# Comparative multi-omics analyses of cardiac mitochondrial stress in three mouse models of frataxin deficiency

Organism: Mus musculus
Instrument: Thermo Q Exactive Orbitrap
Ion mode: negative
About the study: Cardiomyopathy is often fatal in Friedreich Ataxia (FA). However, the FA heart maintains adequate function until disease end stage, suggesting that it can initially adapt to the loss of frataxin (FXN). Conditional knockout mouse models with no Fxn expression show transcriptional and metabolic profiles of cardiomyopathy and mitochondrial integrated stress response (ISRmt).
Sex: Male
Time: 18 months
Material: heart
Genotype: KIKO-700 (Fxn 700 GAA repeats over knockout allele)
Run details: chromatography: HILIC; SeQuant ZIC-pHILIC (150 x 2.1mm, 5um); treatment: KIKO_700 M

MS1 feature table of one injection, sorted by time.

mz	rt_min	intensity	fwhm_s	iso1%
171.041	9.33	1.7e4	50	-
149.045	9.35	6.8e4	17	-
114.031	9.35	6.0e4	22	-
214.996	9.35	3.4e4	21	-
397.029	9.35	2.4e4	18	-
97.004	9.35	2.2e4	27	-
128.040	9.35	1.9e4	41	-
200.056	9.35	1.5e4	6	-
115.021	9.35	1.4e4	13	-
152.071	9.35	1.4e4	22	-
321.043	9.37	3.3e4	19	-
220.032	9.37	3.1e4	18	-
109.008	9.37	2.2e4	34	-
177.048	9.37	1.8e4	30	-
115.022	9.37	1.3e4	15	-
171.066	9.39	9.5e4	18	-
190.072	9.39	3.8e4	14	-
308.984	9.39	1.4e4	6	-
127.034	9.39	1.3e4	14	-
135.056	9.39	1.2e4	18	-
192.088	9.41	8.3e4	14	-
164.994	9.41	2.7e4	61	-
149.010	9.41	2.5e4	106	-
142.998	9.41	2.4e4	10	-
381.051	9.41	1.3e4	12	-
107.956	9.41	1.3e4	21	-
186.041	9.41	1.2e4	9	-
419.063	9.44	2.2e4	12	-
136.015	9.44	2.1e4	99	-
242.014	9.44	1.9e4	19	-
121.004	9.44	1.8e4	47	-
263.012	9.44	1.7e4	40	-
165.055	9.44	1.3e4	5	-
244.067	9.46	1.1e5	20	-
420.145	9.46	1.7e4	10	-
316.116	9.46	1.5e4	8	-
150.948	9.46	1.2e4	24	-
173.057	9.48	2.6e4	14	-
232.046	9.48	1.4e4	13	-
253.031	9.48	1.3e4	30	-
150.001	9.50	5.1e4	62	-
305.023	9.50	3.6e4	49	-
356.965	9.50	2.4e4	44	-
159.041	9.50	2.4e4	33	-
168.033	9.50	2.4e4	13	-
277.144	9.50	1.5e4	13	-
338.998	9.50	1.4e4	12	-
447.034	9.52	2.4e4	44	-
241.093	9.52	2.1e4	17	-
160.040	9.52	1.6e4	35	-
276.958	9.52	1.6e4	11	-
383.114	9.54	3.9e4	14	-
230.010	9.54	2.2e4	12	-
191.010	9.54	1.4e4	17	-
92.034	9.54	1.2e4	9	-
152.996	9.57	8.2e4	26	-
205.025	9.57	1.5e4	37	-
387.026	9.57	1.4e4	26	-
175.072	9.59	2.4e4	8	-
246.981	9.59	2.3e4	45	-
301.980	9.59	2.0e4	31	-
263.031	9.59	1.9e4	8	-
284.268	9.59	1.2e4	25	-
196.029	9.61	2.0e4	14	-
236.992	9.61	1.6e4	29	-
150.042	9.63	2.6e4	51	-
149.945	9.63	1.5e4	49	-
85.004	9.63	1.2e4	19	-
134.895	9.65	9.8e4	29	-
235.953	9.65	4.1e4	22	-
136.891	9.65	3.0e4	31	-
208.934	9.65	2.9e4	45	-
188.056	9.65	1.6e4	37	-
246.041	9.65	1.5e4	8	-
204.970	9.65	1.3e4	17	-
116.928	9.68	8.2e4	51	-
164.039	9.68	7.4e4	13	-
194.906	9.68	4.1e4	25	-
181.009	9.68	2.6e4	49	-
302.073	9.68	2.5e4	13	-
153.067	9.68	1.5e4	47	-
137.940	9.68	1.4e4	29	-
197.057	9.68	1.3e4	21	-
204.000	9.70	2.0e4	36	-
277.047	9.70	1.7e4	8	-
352.104	9.70	1.5e4	39	-
156.001	9.70	1.5e4	34	-
210.931	9.70	1.3e4	29	-
176.056	9.70	1.2e4	12	-
178.973	9.72	2.1e4	31	-
125.046	9.72	1.6e4	57	-
152.012	9.72	1.4e4	8	-
391.571	9.74	4.2e4	10	-
111.045	9.74	1.6e4	13	-
146.082	9.74	1.3e4	10	-
196.074	9.76	3.3e4	12	-
192.023	9.76	3.2e4	52	-
357.079	9.76	3.1e4	16	-
330.060	9.76	2.0e4	22	-
294.069	9.78	5.3e4	6	-
